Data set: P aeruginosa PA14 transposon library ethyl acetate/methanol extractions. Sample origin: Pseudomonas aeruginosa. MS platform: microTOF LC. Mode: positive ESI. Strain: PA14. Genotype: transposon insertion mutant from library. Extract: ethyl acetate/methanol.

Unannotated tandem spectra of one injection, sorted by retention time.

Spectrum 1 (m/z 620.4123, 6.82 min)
620.411	100
393.210	10
89.057	10
166.088	10
528.437	8
291.184	7
398.345	7
555.026	6
199.166	6
407.313	5
415.315	5
577.336	5

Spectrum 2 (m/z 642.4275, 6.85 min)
642.426	100
288.190	5
166.096	5
531.245	4
284.265	4
640.041	4
283.266	4
333.182	3
177.108	3
260.173	3
457.773	3
298.176	3
640.593	2

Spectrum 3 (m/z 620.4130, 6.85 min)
620.414	100
89.057	4
617.031	4
276.156	4
221.141	4
271.158	4
618.854	4
177.108	3
490.369	3
331.240	3
339.199	3
491.160	3
499.359	3
331.158	3
346.243	3
611.727	3
513.386	2
321.315	2
580.112	2
394.336	2
471.340	2

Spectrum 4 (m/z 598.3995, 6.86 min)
598.397	100
596.289	5
549.021	4
133.085	4
316.232	4
591.280	3
313.107	3
312.183	3
451.237	3
523.254	3
101.057	3
284.265	3
296.198	3
210.088	3
563.362	3
327.111	2
465.277	2
559.239	2
286.181	2
595.511	2

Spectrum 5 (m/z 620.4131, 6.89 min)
620.414	100
175.095	4
338.225	2
572.340	2
618.383	2
333.180	2
89.057	2
339.082	2
541.654	2
134.087	2
617.422	2
228.124	2
335.243	2

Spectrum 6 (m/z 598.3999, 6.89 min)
598.400	100
596.297	13
270.183	4
314.222	3
523.386	3
255.021	3
497.268	3
312.195	3
242.159	3
341.339	3
556.530	3
269.157	3
261.237	2
177.049	2
283.267	2
221.132	2
498.320	2
327.261	2
345.201	2
437.226	2
596.589	2
296.199	2

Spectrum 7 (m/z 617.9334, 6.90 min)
427.327	100
144.083	91
507.310	91
133.077	88
211.087	88
108.082	85
614.395	85
323.158	82
139.032	79
459.194	79
204.053	74
372.300	74
615.486	71
215.126	65
270.193	65
420.371	62
574.446	59
333.169	56
527.345	56

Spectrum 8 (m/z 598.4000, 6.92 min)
598.399	100
596.292	12
497.288	3
210.122	2
305.274	2
422.229	2
312.327	2
243.122	2
321.144	2
314.208	2
329.236	2
236.112	2
244.186	2
463.245	2
188.063	2
289.154	2
124.088	1
288.197	1
316.127	1
177.142	1
312.184	1
438.320	1

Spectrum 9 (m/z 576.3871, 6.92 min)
576.387	100
537.302	5
574.389	4
445.192	3
538.928	2
144.073	2
133.085	2
531.643	2
331.286	2
217.103	2
514.211	2
318.181	1
315.141	1
316.217	1
498.861	1
239.123	1
232.127	1
540.942	1
539.431	1
562.395	1
288.201	1
437.239	1

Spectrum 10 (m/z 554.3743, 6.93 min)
554.372	100
551.392	23
552.379	8
239.126	7
313.270	4
144.075	4
313.180	4
340.315	4
240.129	4
295.153	3
339.281	3
97.098	3
311.295	3
551.617	3
149.060	3
201.014	3
506.234	3
146.056	3
377.211	3
159.067	3
409.285	3
187.050	2

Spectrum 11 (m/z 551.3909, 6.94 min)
551.393	100
313.273	28
239.124	27
89.051	16
289.180	15
383.164	14
188.098	12
327.135	12
314.271	12
85.090	10
256.898	10
547.291	10
340.327	9
531.525	9
532.922	9
467.329	8

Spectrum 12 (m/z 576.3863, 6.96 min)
576.383	100
333.191	3
543.310	3
538.302	2
227.095	2
539.356	2
260.156	2
89.058	2
242.972	2
358.278	2
537.330	2
385.262	2
347.169	2
346.207	2
372.078	2
272.177	2
277.152	1
454.343	1
461.353	1
465.250	1
298.220	1
573.379	1

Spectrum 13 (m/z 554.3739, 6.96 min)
554.372	100
551.391	6
133.085	3
552.386	2
340.323	2
144.075	2
530.173	2
551.622	2
550.875	2
221.141	1
552.755	1
262.971	1
313.175	1
216.924	1
296.988	1
485.329	1
315.175	1
468.141	1
377.222	1
226.960	1
245.003	1
303.150	1

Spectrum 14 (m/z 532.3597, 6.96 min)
532.359	100
255.153	4
301.144	3
257.183	3
329.261	3
279.151	2
376.134	2
219.183	2
223.126	2
243.071	2
259.068	2
90.974	2
335.814	2
155.096	2
315.175	2
421.155	2

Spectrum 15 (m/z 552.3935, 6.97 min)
552.401	100
550.623	70
407.262	56
166.094	50
71.085	46
278.214	46
379.243	42
167.991	39
239.136	39
374.306	39
549.369	39
313.288	38
177.100	37
215.107	37
244.126	37
277.205	36
89.054	35
478.751	35
135.122	30
245.103	30
282.130	30
283.255	30

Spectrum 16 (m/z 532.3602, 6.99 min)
532.357	100
311.249	7
465.346	4
111.071	3
144.075	3
260.163	3
177.108	3
240.159	3
426.233	3
221.160	3
186.092	2
219.164	2
333.238	2
530.383	2
173.077	2
172.114	2
359.207	2
495.350	2
330.254	2
229.136	2
79.085	2
375.232	2

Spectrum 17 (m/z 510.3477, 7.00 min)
510.351	100
508.373	18
333.703	14
475.368	11
307.147	10
507.352	9
294.216	9
288.201	8
399.109	8
472.302	8
443.364	8

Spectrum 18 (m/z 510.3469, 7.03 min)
510.339	100
507.354	14
212.088	9
361.154	8
463.367	8
467.341	7
111.077	6
299.189	6
409.257	6
237.076	6
331.169	6
508.333	6

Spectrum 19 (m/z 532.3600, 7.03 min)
532.360	100
443.282	13
373.196	9
530.380	9
529.328	8
381.268	8
176.074	7
183.147	7
273.123	7
333.225	7
438.451	7
195.086	5

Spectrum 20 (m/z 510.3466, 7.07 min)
510.342	100
133.084	15
195.102	14
413.290	11
492.388	11
275.234	10
467.313	9
507.325	9
495.391	9
466.335	9
508.336	8
256.121	7
315.185	7
506.390	7

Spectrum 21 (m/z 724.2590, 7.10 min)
683.230	100
685.229	33
684.236	26
686.236	9
667.193	8
627.171	5
669.190	5
359.046	5
415.101	5
417.112	4

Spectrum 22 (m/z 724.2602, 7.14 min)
683.232	100
685.232	37
684.235	25
667.204	14
686.232	11
669.197	6
415.110	6
333.030	5
359.048	5
399.072	5

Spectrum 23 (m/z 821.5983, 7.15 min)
821.596	100
288.193	13
413.270	8
289.203	6
260.159	6
190.034	6
601.850	6
242.148	5
243.131	5
428.275	5
198.222	5
510.329	4
334.962	4
434.311	4
327.237	4
161.123	3
429.294	3
226.943	3
325.280	3
451.372	3
434.404	3
465.318	3

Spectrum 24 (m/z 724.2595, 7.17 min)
683.232	100
685.233	28
684.236	23
667.198	16
415.102	10
399.086	7
686.237	7
549.213	6
627.175	6
668.204	6
218.117	5
286.177	5
629.156	5
359.044	5
416.096	5
401.075	4
206.143	4
685.537	4

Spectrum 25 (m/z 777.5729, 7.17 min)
777.565	100
286.183	8
288.192	8
314.209	6
289.197	5
287.186	5
283.255	4
350.334	4
769.775	4
325.050	4
90.973	3
370.014	3
422.673	3
301.132	3
316.216	3
373.197	3
548.811	3
312.239	3
388.333	3
389.326	3
298.219	3
514.411	3

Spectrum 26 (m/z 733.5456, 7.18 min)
733.544	100
687.663	8
274.184	4
255.173	4
309.127	4
567.240	4
184.080	4
306.811	3
394.284	3
316.216	3
276.150	3
260.156	3
272.208	3
286.180	3
729.541	3
470.778	3
640.431	3
457.404	2

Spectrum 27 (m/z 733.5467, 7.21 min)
733.541	100
731.014	7
121.095	4
261.164	4
336.175	4
217.055	4
252.117	4
287.183	4
394.245	4
397.327	4
639.511	3
312.216	3
573.328	3
242.147	3
308.118	3
288.223	3
265.965	3
298.120	3
321.302	3
399.350	3
244.185	3
653.383	3

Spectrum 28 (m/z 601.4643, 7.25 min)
601.463	100
260.159	6
332.005	4
599.410	4
261.170	3
372.237	3
219.173	3
270.161	3
547.334	2
271.189	2
328.241	2
597.931	2
457.159	2
483.280	2
598.393	2
405.334	2
287.184	2
329.247	2
565.405	2
386.238	2
537.374	2
554.380	2

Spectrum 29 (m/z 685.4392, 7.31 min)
685.434	100
578.898	1

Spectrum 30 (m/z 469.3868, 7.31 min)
469.381	100
368.346	15
311.297	7
312.293	5
184.167	4
128.102	4
442.371	4
429.330	3
369.336	3
313.287	2
426.350	2
328.328	2
451.168	2

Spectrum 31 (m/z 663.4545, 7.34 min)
495.263	100
439.200	86
551.326	56
383.137	42
607.390	32
496.262	29
552.331	24
327.065	20
440.205	17
384.142	11
328.071	9
553.323	7
608.388	7
663.451	7
161.131	4
311.665	4
331.065	4

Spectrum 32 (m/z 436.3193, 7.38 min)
436.319	100
380.245	12
365.236	10
381.243	4
420.300	4

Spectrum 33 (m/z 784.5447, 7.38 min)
122.097	100
123.096	14
124.091	12
196.011	7
495.266	6
440.215	5
782.882	4

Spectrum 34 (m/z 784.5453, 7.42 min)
122.096	100
124.088	17
123.098	10
663.443	8
551.327	7
495.262	6

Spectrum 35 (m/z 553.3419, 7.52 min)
497.273	100
551.630	34
550.629	32
498.281	30
441.213	19
299.339	11
298.350	10
286.191	10
511.429	8
515.311	7
260.169	7
300.337	7
296.329	7
485.356	6
227.941	6
444.209	6
495.392	6
534.452	6
288.189	6
494.371	5
409.167	5
442.224	5

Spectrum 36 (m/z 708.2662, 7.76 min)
667.235	100
669.232	51
668.241	33
651.206	18
433.120	10
670.232	9
383.084	8
653.206	6
685.238	6
671.210	5
668.736	5
652.208	4
415.111	4

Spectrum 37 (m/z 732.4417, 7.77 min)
732.438	100
526.267	66
527.269	22
470.211	20
226.946	14
510.271	13
261.164	12
286.176	12
426.184	10
294.948	10
314.066	9
256.958	9
346.207	9
677.413	8
318.317	8
676.377	8
498.973	8
574.273	8
185.076	7
258.154	7
320.112	7
544.281	7

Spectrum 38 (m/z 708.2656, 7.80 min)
667.232	100
668.240	27
669.228	22
651.209	14
685.244	12
317.040	10
670.232	9
315.049	9
385.086	9
415.100	8
333.028	8
367.859	8
384.086	8
463.042	8
479.093	7
311.012	6
383.087	6
653.208	6
652.208	6
575.345	6
316.046	5
230.962	5

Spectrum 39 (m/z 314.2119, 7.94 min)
314.212	100
312.352	16
175.059	16
188.075	16
312.201	15
147.062	12
184.072	11
186.058	9
174.059	9
200.073	9
177.091	8
176.067	8
128.045	7
172.072	6
296.188	6
189.074	6
199.063	5

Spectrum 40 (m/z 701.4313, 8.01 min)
701.432	100
226.950	16
274.928	4
158.962	4
312.295	3
634.510	3
232.137	3
457.350	3
699.398	3
288.190	2
568.319	2
697.543	2

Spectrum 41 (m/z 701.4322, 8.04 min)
701.435	100
314.204	6
459.263	6
158.959	6
216.922	6
244.161	6
342.236	5
278.184	5
698.593	5
624.391	5
617.466	5
286.215	4
362.903	4
345.095	4
699.556	3

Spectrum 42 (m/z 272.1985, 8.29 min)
272.196	100
159.068	42
270.186	27
184.079	24
168.084	16
188.071	14
185.085	11
160.073	11
186.077	11
198.087	11
169.075	9
172.076	9
173.080	8
147.058	7
142.062	7
175.061	6
201.077	6
